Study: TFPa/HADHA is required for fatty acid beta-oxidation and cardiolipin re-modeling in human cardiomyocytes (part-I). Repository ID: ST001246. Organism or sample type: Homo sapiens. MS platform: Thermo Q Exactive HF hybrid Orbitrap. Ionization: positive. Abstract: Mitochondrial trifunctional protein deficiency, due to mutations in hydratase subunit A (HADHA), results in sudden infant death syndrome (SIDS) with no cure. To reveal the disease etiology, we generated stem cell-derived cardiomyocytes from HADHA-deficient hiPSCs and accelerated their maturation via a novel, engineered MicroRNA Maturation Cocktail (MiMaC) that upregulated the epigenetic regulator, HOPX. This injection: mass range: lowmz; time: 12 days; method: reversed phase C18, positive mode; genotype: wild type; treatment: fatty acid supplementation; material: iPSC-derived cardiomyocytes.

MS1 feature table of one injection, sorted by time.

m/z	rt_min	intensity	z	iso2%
575.4896	3.79	6.2e5	1	-
836.5437	3.79	5.8e5	1	-
841.4989	3.79	4.0e5	1	-
863.4804	3.79	2.4e5	1	-
441.2974	3.80	1.2e6	1	-
129.1022	3.80	5.3e5	-	-
645.5675	3.80	2.9e5	1	-
283.2743	3.80	2.3e5	-	-
579.2924	3.80	1.7e5	-	-
786.5644	3.81	4.4e5	1	-
130.1612	3.81	3.5e5	-	-
767.4827	3.81	2.8e5	1	-
460.3632	3.81	1.8e5	-	-
789.4647	3.81	1.7e5	1	-
464.3732	3.82	1.4e6	1	-
546.5075	3.82	3.1e5	1	-
762.5279	3.82	3.1e5	1	-
311.2582	3.82	2.1e5	-	-
745.5009	3.82	1.8e5	-	-
520.4362	3.83	2.9e5	1	-
125.1074	3.83	2.4e5	-	-
840.5723	3.84	1.9e5	-	-
817.4989	3.84	2.1e6	1	13
361.2735	3.84	1.9e6	1	-
839.4810	3.84	1.2e6	1	-
795.5170	3.84	1.1e6	1	14
719.5699	3.84	3.5e5	1	-
897.4393	3.84	3.2e5	1	36
777.5054	3.84	3.1e5	1	-
553.4072	3.84	2.2e5	1	-
614.4085	3.84	1.9e5	-	-
533.5045	3.85	6.0e5	1	-
582.3941	3.85	4.2e5	1	-
531.4884	3.86	1.1e6	1	-
838.5595	3.87	4.0e5	1	-
702.5067	3.87	1.8e5	1	-
387.2891	3.87	1.7e5	-	-
480.4045	3.87	1.7e5	-	-
279.1451	3.87	1.7e5	-	-
843.5140	3.88	1.8e5	1	-
411.3833	3.88	1.7e5	-	-
815.4811	3.89	1.2e6	1	-
816.5755	3.89	8.2e5	1	-
753.5056	3.89	4.4e5	1	-
188.0547	3.89	4.2e5	-	-
798.5636	3.89	3.9e5	1	-
776.5801	3.89	3.9e5	1	-
858.6215	3.89	2.5e5	1	-
259.1473	3.89	2.4e5	-	-
809.4665	3.89	2.1e5	1	-
872.6377	3.89	1.8e5	1	-
642.2102	3.90	6.4e5	1	37
873.4393	3.90	3.2e5	1	35
447.3830	3.90	2.9e5	1	-
815.5529	3.90	2.2e5	-	-
774.5643	3.90	1.8e5	-	-
214.1017	3.91	8.4e5	-	-
214.0992	3.92	8.3e5	-	-
559.5198	3.92	2.0e5	1	-
214.1086	3.92	1.8e5	-	-
214.9526	3.92	1.7e5	-	-
1169.7128	3.93	1.8e5	1	-
712.5273	3.93	1.8e5	1	-
636.4963	3.94	1.8e6	1	9
517.4728	3.94	1.8e5	-	-
213.2302	3.94	1.7e5	-	-
512.4670	3.94	1.7e5	-	-
752.5216	3.95	2.4e5	-	-
214.0705	3.95	2.0e5	-	-
433.3311	3.96	5.3e5	-	-
496.3995	3.96	3.6e5	1	-
524.4309	3.96	2.2e5	1	-
361.2735	3.96	2.1e5	-	-
130.1626	3.97	3.0e5	-	-
366.3729	3.97	2.1e6	1	-
480.4055	3.98	5.9e5	1	-
550.4831	3.98	4.3e5	1	-
463.3781	3.98	4.1e5	-	-
508.4361	3.98	3.5e5	1	-
453.4777	3.98	3.1e5	-	-
455.3131	3.98	2.7e5	1	-
900.5591	3.98	2.4e5	1	-
905.5140	3.98	2.1e5	1	-
623.5029	3.98	1.8e5	1	-
564.4979	3.98	1.8e5	-	-
225.2093	3.99	2.4e5	-	-
778.5803	3.99	2.1e5	3	-
485.3599	3.99	1.7e5	-	-
323.1965	4.00	2.5e5	-	-
545.5041	4.00	1.3e6	1	-
841.4967	4.00	3.9e5	1	-
838.5594	4.00	3.4e5	1	-
702.5068	4.00	2.2e5	-	-
821.5282	4.00	1.9e5	1	-
214.0775	4.01	1.1e6	-	-
217.0885	4.01	6.8e5	-	-
363.2892	4.01	4.6e5	1	-
160.0228	4.01	4.4e5	-	-
843.5140	4.01	2.9e5	1	-
214.0319	4.01	1.8e5	-	-
